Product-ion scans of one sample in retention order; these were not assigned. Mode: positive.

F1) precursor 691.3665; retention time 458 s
- 15-100%: 691.3680
- 0-15%: 209.1304; 217.1151; 219.1185; 243.1809; 244.1090; 271.1159; 291.2260; 309.2847; 321.2373; 325.2124; 343.1700; 348.2071; 373.2049; 388.2983; 391.2186; 397.2366; 591.4175; 592.2427; 606.2888; 608.2874; 609.4080; 688.3278; 688.4459; 688.5088; 689.3489; 689.3991; 689.5391

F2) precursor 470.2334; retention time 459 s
- 15-100%: 179.0849; 181.0988; 207.1095; 231.1210; 233.1339; 235.1048; 247.1067; 299.1334; 310.2798; 313.2480; 319.2245; 320.2201; 341.1671; 352.2033; 353.2032; 356.1224; 359.1905; 383.3748; 448.3241; 451.3203; 470.2305
- 0-15%: 187.1458; 192.0947; 211.1139; 233.0908; 338.2031; 341.1440; 354.2845

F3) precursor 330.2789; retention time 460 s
- 15-100%: 187.1130; 202.1617; 209.1358; 214.1688; 225.1253; 227.1508; 231.1707; 232.1733; 240.2679; 243.1170; 246.0874; 248.2044; 259.0943; 259.1504; 268.1306; 269.1917; 271.1407; 271.1982; 273.1858; 282.1076; 289.1264; 310.3136; 311.1800; 330.2795
- 0-15%: 185.1269; 287.2347; 299.2050; 328.2954

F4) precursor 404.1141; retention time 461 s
- 15-100%: 223.0731; 237.1312; 238.0989; 239.1026; 240.1155; 315.0334; 402.3374; 404.1157
- 0-15%: 189.1262; 195.0803; 208.0221; 208.0895; 209.0928; 210.0732; 211.1105; 225.0908; 255.0884; 324.2644; 327.0950; 353.1321; 359.1950; 361.2932; 370.1281; 371.1248; 377.2132; 401.2976; 402.2534; 402.4116

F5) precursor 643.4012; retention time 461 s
- 15-100%: 195.1165; 231.1139; 270.1482; 325.2115; 341.1832; 359.1865; 360.1942; 377.1953; 641.3434; 641.3889
- 0-15%: 233.0982; 247.1113; 252.2686; 260.1194; 261.1612; 291.1849; 322.2402; 342.2078; 343.1477; 357.1534; 357.2481; 491.2127; 561.2440; 562.3645; 624.3539; 640.3747; 640.4486; 641.5195

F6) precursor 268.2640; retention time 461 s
- 15-100%: 169.0994; 169.1140; 171.1175; 172.1205; 177.1634; 179.0812; 181.1035; 182.1082; 183.1165; 185.0943; 187.1118; 187.1644; 191.0851; 192.0937; 197.1403; 199.1171; 208.1215; 209.1277; 210.1438; 211.1480; 213.1309; 213.1561; 214.1317; 225.1333; 227.1798; 228.1437; 234.1358; 251.1769

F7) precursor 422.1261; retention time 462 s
- 15-100%: 239.1041; 254.1328; 255.1401; 298.0900; 420.3589; 422.1247
- 0-15%: 165.0946; 183.1205; 184.0663; 187.1442; 223.1174; 226.0744; 231.1176; 231.2078; 236.1514; 250.0685; 253.1305; 263.1965; 281.2453; 297.0760; 299.0953; 304.0487; 317.2465; 359.2288; 377.2686; 389.2981; 390.1299; 419.3382

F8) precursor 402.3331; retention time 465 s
- 15-100%: 187.1488; 194.0672; 197.0407; 209.1368; 223.0754; 223.1090; 230.1098; 233.1310; 238.0945; 257.2268; 257.3128; 258.2434; 278.1044; 287.1484; 303.2325; 326.2024; 353.2192; 367.1998; 399.3013; 400.2662; 400.3159; 400.3803; 402.3372
- 0-15%: 195.0785; 259.1672; 287.0970; 302.2608; 356.1637

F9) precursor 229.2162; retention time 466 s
- 15-100%: 175.1474; 215.0858; 216.0922; 217.0975
- 0-15%: 185.0968; 187.1432; 188.0939; 189.0757; 202.0801; 202.1583; 203.0887; 217.1286; 227.0891

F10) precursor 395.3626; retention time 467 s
- 15-100%: 179.0875; 183.1138; 209.1360; 217.0992; 220.1779; 221.0959; 221.1319; 231.1170; 232.0860; 245.0999; 247.1438; 248.1137; 249.0900; 261.0939; 264.2646; 265.2512; 274.2044; 304.2941; 312.2657; 350.2540; 350.3364; 359.1893; 360.1996; 367.3700; 375.1590; 377.2555; 379.3031; 393.3346

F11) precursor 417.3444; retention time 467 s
- 15-100%: 417.3409
- 0-15%: 177.0892; 178.0752; 181.1008; 193.0901; 199.1214; 203.0873; 219.0789; 222.1078; 228.1098; 231.1145; 232.1230; 246.2267; 253.1882; 260.1544; 265.0152; 297.1348; 300.1146; 311.1436; 331.1525; 345.1597; 362.1122; 362.2000; 376.1087; 383.2483; 390.0872; 395.2097; 414.3482

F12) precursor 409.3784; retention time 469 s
- 15-100%: 186.0964; 193.1085; 195.1169; 205.1561; 209.1370; 215.0828; 233.1021; 235.2061; 243.1269; 251.1472; 261.1281; 265.1555; 279.0609; 279.1435; 300.1127; 303.2094; 313.1489; 319.1755; 324.1642; 324.2341; 328.1461; 335.2440; 353.2014; 364.3501; 367.3673; 378.1486; 406.3264; 407.3481

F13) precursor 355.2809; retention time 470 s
- 15-100%: 191.1046; 199.1060; 256.2664; 257.2682; 337.3279; 353.2450; 355.2827
- 0-15%: 177.1260; 193.0856; 197.1395; 207.1279; 211.1485; 213.1231; 223.1151; 232.1292; 244.1251; 252.2635; 253.1673; 263.1425; 273.1617; 287.1999; 300.0849; 301.0566; 312.2483; 320.1156; 326.2120; 337.2346; 338.2566

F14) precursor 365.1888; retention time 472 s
- 15-100%: 169.1033; 207.1132; 215.0836; 216.0915; 217.0993; 218.1041; 228.0949; 229.1042; 230.1134; 231.1171; 232.1215; 233.1358; 257.2297; 269.2032; 363.3701
- 0-15%: 199.0523; 202.0783; 220.0828; 221.0971; 222.2241; 235.1527; 239.1376; 263.2349; 273.1314; 275.1316; 288.1201; 329.2301; 345.1616

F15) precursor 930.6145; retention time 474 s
- 15-100%: 219.1718; 277.2191; 367.2600; 930.6086
- 0-15%: 219.1271; 233.1929; 238.1405; 253.1664; 255.1388; 265.1634; 299.1703; 307.1658; 309.1964; 313.1252; 323.2359; 368.2625; 411.2939; 459.2629; 460.1780; 529.2746; 533.2078; 537.2456; 548.3110; 551.2618; 567.2491; 927.4952; 927.5903; 928.5345

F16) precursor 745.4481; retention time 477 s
- 15-100%: 211.1335; 229.1421; 329.2361; 339.1793; 357.1913; 421.2590; 439.2637; 457.2783
- 0-15%: 184.0764; 193.1238; 212.1387; 230.1473; 245.1031; 285.1495; 311.2957; 312.2229; 321.1680; 358.1957; 440.2733; 441.2746; 458.2823; 567.3131; 568.3235; 573.4868; 575.5083; 711.4111; 743.4260; 743.4765

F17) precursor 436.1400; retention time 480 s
- 15-100%: 270.0741; 284.0698; 434.3730; 436.1383
- 0-15%: 185.1324; 191.1055; 192.1105; 193.1207; 203.1419; 208.0552; 211.1434; 212.0234; 219.2043; 221.1311; 227.1077; 247.1068; 250.1774; 266.1235; 271.1561; 285.0772; 287.2666; 332.2414; 337.1797; 355.1895; 358.0960; 391.2672; 421.3068; 433.3621

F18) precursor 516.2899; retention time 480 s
- 15-100%: 434.2109; 435.2122; 516.2885
- 0-15%: 175.0579; 182.0621; 184.0500; 193.0981; 205.0965; 219.1201; 225.1261; 226.0865; 229.1018; 231.1181; 245.0933; 265.2565; 271.0845; 271.2032; 280.1159; 301.2054; 302.1288; 329.1490; 330.1491; 331.1497; 333.1541; 356.1695; 434.4239; 436.2115; 513.3468

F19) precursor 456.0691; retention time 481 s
- 15-100%: 179.9935; 207.0055; 208.0107; 255.0950; 272.0568; 289.0829; 290.0889
- 0-15%: 167.9905; 176.0399; 177.9780; 181.0005; 181.9922; 182.0099; 183.0208; 191.9946; 192.9992; 209.0068; 219.1122; 223.1229; 227.0717; 228.0847; 239.0764; 256.1021; 257.1076; 273.0571; 274.0525; 291.0849; 312.9926

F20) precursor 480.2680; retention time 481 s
- 15-100%: 244.1131; 480.2675
- 0-15%: 197.0956; 216.0924; 229.1012; 231.1136; 232.1268; 233.0977; 234.1089; 238.1144; 245.1134; 246.1208; 261.1681; 270.1353; 271.1263; 290.2152; 299.0612; 323.2893; 333.0633; 361.1224; 362.1245; 378.0758; 380.3491; 444.2721; 461.3552; 477.2678; 477.3210; 477.4629

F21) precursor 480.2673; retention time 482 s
- 15-100%: 244.1147; 480.2674
- 0-15%: 215.0853; 225.0474; 228.0886; 229.1034; 231.1161; 237.1245; 238.1319; 245.0916; 245.1262; 253.0926; 261.0923; 267.1164; 299.0645; 315.1721; 316.1233; 319.1399; 333.1499; 343.1536; 347.1165; 348.1736; 358.1390; 361.2085; 380.3500; 381.3512; 404.2329; 478.2465

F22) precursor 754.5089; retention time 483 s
- 15-100%: 177.1151; 184.0736; 209.0962; 211.1113; 212.1168; 219.1738; 233.1980; 237.1267; 245.0941; 255.1382; 256.1406; 277.2124; 299.1591; 323.2358; 341.1996; 367.2616; 368.2618; 371.2416; 387.2195; 389.1874; 408.2526; 415.0988; 471.2315; 625.3546; 751.4177; 752.4177; 752.5560; 754.5070

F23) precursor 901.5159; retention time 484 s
- 15-100%: 211.1326; 212.1327; 217.1084; 229.1440; 255.1590; 256.1636; 304.1684; 329.2460; 339.1800; 345.1584; 383.2100; 401.2179; 402.2178; 408.2489; 445.2424; 465.3683; 487.2681; 498.2683; 518.2144; 520.2361; 523.2365; 573.2927; 629.3500; 655.3796; 899.4993; 899.5899; 901.5197
- 0-15%: 519.2762

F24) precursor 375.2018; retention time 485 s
- 15-100%: 181.0976; 185.1273; 199.1532; 206.0982; 208.2062; 211.1468; 213.1665; 214.0687; 243.0975; 245.2267; 252.0958; 254.2043; 263.2355; 269.2463; 277.1306; 277.1670; 279.2094; 291.1655; 295.2063; 297.2201; 298.2245; 340.1470; 355.1220; 358.2163; 359.2270; 372.3706; 373.2205; 373.2704

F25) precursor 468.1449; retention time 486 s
- 15-100%: 311.2956; 364.0812; 365.0890; 368.3505; 468.1462
- 0-15%: 194.0721; 195.1204; 216.0957; 221.0981; 223.1065; 231.1163; 245.1149; 260.0199; 261.0320; 286.0335; 287.1415; 288.1440; 312.0493; 312.2931; 328.3167; 366.0789; 369.3524; 384.2560; 390.0965; 424.2578; 450.4374; 466.2493; 466.3382

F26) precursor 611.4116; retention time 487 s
- 15-100%: 283.2638; 611.4127
- 0-15%: 191.0880; 198.1500; 207.1272; 229.0920; 230.1125; 231.1171; 235.1418; 244.1140; 247.1184; 276.1027; 297.1246; 307.2633; 341.2494; 343.1102; 361.1763; 375.1531; 489.3545; 548.3615; 549.3879; 576.4153; 592.3482; 608.3181; 608.3593; 609.3374; 609.3882; 609.4410

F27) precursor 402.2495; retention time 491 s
- 15-100%: 199.0531; 237.1531; 249.1277; 263.2426; 297.2239; 327.1726; 333.1539; 400.3897
- 0-15%: 173.1302; 185.1340; 193.1013; 197.1350; 199.9598; 215.1786; 219.1131; 233.1889; 238.2177; 241.1666; 245.2253; 252.2290; 269.1315; 301.3052; 308.3002; 318.0887; 372.1003; 383.3320; 386.2511; 400.2754

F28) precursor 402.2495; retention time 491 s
- 15-100%: 198.1922; 199.0524; 200.0566; 221.1144; 222.1232; 223.1127; 223.1373; 235.1116; 237.1480; 241.1217; 241.1958; 249.1236; 261.1711; 263.2401; 269.2309; 271.1461; 297.2226; 303.1994; 304.1355; 315.1993; 334.2269; 347.2285; 363.0096; 399.2127; 400.3911; 402.2467
- 0-15%: 247.1385; 328.1777

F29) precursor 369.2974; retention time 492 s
- 15-100%: 311.1439; 369.2977
- 0-15%: 167.9809; 191.0871; 193.0959; 196.1195; 201.1311; 213.1241; 215.0827; 218.0763; 219.1764; 220.1790; 225.1276; 225.1757; 233.0993; 234.1241; 240.1835; 241.1799; 251.1495; 253.1944; 256.1252; 275.1491; 282.1514; 292.1198; 307.1916; 324.3340; 333.1646; 349.2548

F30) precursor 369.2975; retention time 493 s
- 15-100%: 369.2970
- 0-15%: 193.1026; 203.1403; 211.1216; 213.1572; 218.1543; 219.1752; 233.0954; 235.1053; 243.1210; 253.1521; 257.0978; 271.1050; 279.1039; 281.1283; 283.2663; 284.2660; 287.1347; 290.1271; 309.2992; 311.1461; 325.1989; 336.1417; 340.3238; 349.2529; 350.3387; 367.2091; 367.2649

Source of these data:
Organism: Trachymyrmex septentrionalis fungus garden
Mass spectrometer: maXis
Run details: method: C18 reversed phase, ESI, maXis Q-TOF; extract: dichloromethane/methanol; material: fungus garden
Data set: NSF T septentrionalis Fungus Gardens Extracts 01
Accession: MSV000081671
